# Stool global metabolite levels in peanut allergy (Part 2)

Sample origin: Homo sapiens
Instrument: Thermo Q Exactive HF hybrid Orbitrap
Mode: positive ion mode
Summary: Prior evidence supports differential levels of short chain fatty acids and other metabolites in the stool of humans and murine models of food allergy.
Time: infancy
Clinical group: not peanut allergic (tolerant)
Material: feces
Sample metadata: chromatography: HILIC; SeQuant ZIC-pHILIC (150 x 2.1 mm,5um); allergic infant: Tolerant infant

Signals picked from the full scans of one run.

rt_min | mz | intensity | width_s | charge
12.04 | 90.0921 | 1.1e5 | 13 | -
12.04 | 107.8669 | 7.4e4 | 8 | -
12.06 | 290.0550 | 1.7e5 | 13 | -
12.06 | 120.0869 | 1.4e5 | 20 | -
12.06 | 107.8704 | 1.0e5 | 11 | -
12.06 | 121.7731 | 9.8e4 | 11 | -
12.06 | 400.1093 | 9.5e4 | 7 | -
12.08 | 148.0973 | 4.8e5 | 17 | -
12.08 | 188.0558 | 1.2e5 | 9 | -
12.08 | 555.1218 | 1.0e5 | 15 | -
12.08 | 77.9343 | 7.5e4 | 10 | -
12.08 | 70.6889 | 7.3e4 | 8 | -
12.10 | 118.3925 | 2.6e5 | 15 | -
12.10 | 118.0404 | 2.6e5 | 10 | -
12.10 | 123.0409 | 2.1e5 | 38 | -
12.10 | 156.0772 | 1.7e5 | 15 | -
12.10 | 311.0333 | 1.5e5 | 16 | -
12.10 | 97.9920 | 1.5e5 | 16 | -
12.10 | 187.1813 | 1.4e5 | 8 | -
12.10 | 255.1349 | 1.3e5 | 10 | -
12.10 | 171.1497 | 1.2e5 | 14 | -
12.10 | 216.0628 | 1.1e5 | 15 | -
12.10 | 266.1226 | 8.6e4 | 12 | -
12.10 | 130.0865 | 7.9e4 | 17 | -
12.10 | 102.0556 | 7.6e4 | 5 | -
12.10 | 284.1839 | 7.1e4 | 13 | -
12.10 | 133.0742 | 7.1e4 | 7 | -
12.10 | 342.1032 | 6.7e4 | 8 | -
12.13 | 219.0985 | 3.1e5 | 26 | 1
12.13 | 142.0870 | 1.6e5 | 10 | -
12.13 | 255.1330 | 1.3e5 | 16 | -
12.13 | 238.0916 | 9.8e4 | 11 | -
12.13 | 372.1130 | 9.3e4 | 8 | -
12.13 | 170.1652 | 9.0e4 | 13 | -
12.13 | 169.0972 | 6.7e4 | 11 | -
12.15 | 79.0438 | 2.7e5 | 12 | -
12.15 | 150.0767 | 1.9e5 | 10 | -
12.15 | 133.0807 | 1.4e5 | 12 | -
12.15 | 354.2866 | 1.1e5 | 34 | -
12.15 | 102.1283 | 1.0e5 | 7 | -
12.15 | 216.0642 | 9.8e4 | 4 | -
12.15 | 231.1828 | 6.9e4 | 12 | -
12.15 | 118.0530 | 6.6e4 | 8 | -
12.18 | 130.0505 | 1.6e5 | 15 | -
12.18 | 280.1405 | 1.4e5 | 13 | -
12.20 | 120.0658 | 1.8e5 | 23 | -
12.20 | 280.1380 | 1.4e5 | 17 | -
12.20 | 88.0763 | 1.1e5 | 12 | -
12.20 | 86.0969 | 9.6e4 | 12 | -
12.20 | 187.1812 | 9.3e4 | 9 | -
12.20 | 264.0964 | 7.2e4 | 12 | -
12.22 | 276.1656 | 4.1e5 | 12 | 1
12.22 | 219.0968 | 3.8e5 | 22 | 1
12.22 | 293.1801 | 1.2e5 | 13 | -
12.22 | 365.1074 | 1.1e5 | 36 | -
12.22 | 70.0659 | 1.0e5 | 7 | -
12.22 | 161.0562 | 9.1e4 | 11 | -
12.22 | 264.0993 | 8.9e4 | 9 | -
12.22 | 91.0591 | 7.9e4 | 12 | -
12.22 | 128.9538 | 7.8e4 | 5 | -
12.22 | 146.0816 | 7.5e4 | 30 | -
12.22 | 176.1273 | 6.9e4 | 19 | -
12.22 | 192.0876 | 6.6e4 | 7 | -
12.22 | 192.0864 | 6.4e4 | 8 | -
12.24 | 176.0604 | 4.6e5 | 9 | -
12.24 | 276.1677 | 3.7e5 | 16 | -
12.24 | 365.1034 | 1.5e5 | 32 | -
12.24 | 205.1192 | 1.3e5 | 21 | -
12.24 | 146.1181 | 1.3e5 | 58 | -
12.24 | 97.9920 | 1.3e5 | 15 | -
12.24 | 175.5488 | 7.5e4 | 20 | -
12.27 | 176.1447 | 3.7e5 | 7 | 1
12.27 | 272.1728 | 2.4e5 | 30 | 1
12.27 | 164.0919 | 1.2e5 | 18 | -
12.27 | 293.1832 | 1.0e5 | 13 | -
12.27 | 252.1065 | 7.7e4 | 9 | -
12.29 | 212.1764 | 2.9e5 | 46 | -
12.29 | 164.0923 | 1.9e5 | 12 | -
12.29 | 133.0975 | 1.6e5 | 14 | -
12.29 | 214.0903 | 1.6e5 | 16 | -
12.29 | 145.0611 | 8.6e4 | 5 | -
12.29 | 205.1175 | 8.4e4 | 23 | -
12.29 | 338.3435 | 6.8e4 | 100 | -
12.31 | 373.1821 | 3.2e5 | 11 | 1
12.31 | 351.2004 | 1.9e5 | 12 | 1
12.31 | 214.0580 | 1.6e5 | 17 | -
12.31 | 220.0679 | 1.3e5 | 13 | -
12.31 | 222.1673 | 1.2e5 | 25 | -
12.31 | 249.1068 | 8.7e4 | 16 | -
12.31 | 175.1086 | 7.3e4 | 19 | -
12.31 | 126.0224 | 7.0e4 | 14 | -
12.31 | 184.9808 | 6.4e4 | 8 | -
12.31 | 360.1520 | 6.4e4 | 29 | -
12.31 | 201.1595 | 6.4e4 | 5 | -
12.33 | 373.1786 | 3.2e5 | 12 | 1
12.33 | 351.1967 | 2.3e5 | 11 | 1
12.33 | 236.1829 | 1.6e5 | 82 | -
12.33 | 133.0979 | 1.4e5 | 16 | -
12.33 | 114.0554 | 1.2e5 | 17 | -
12.33 | 360.1481 | 7.8e4 | 27 | -
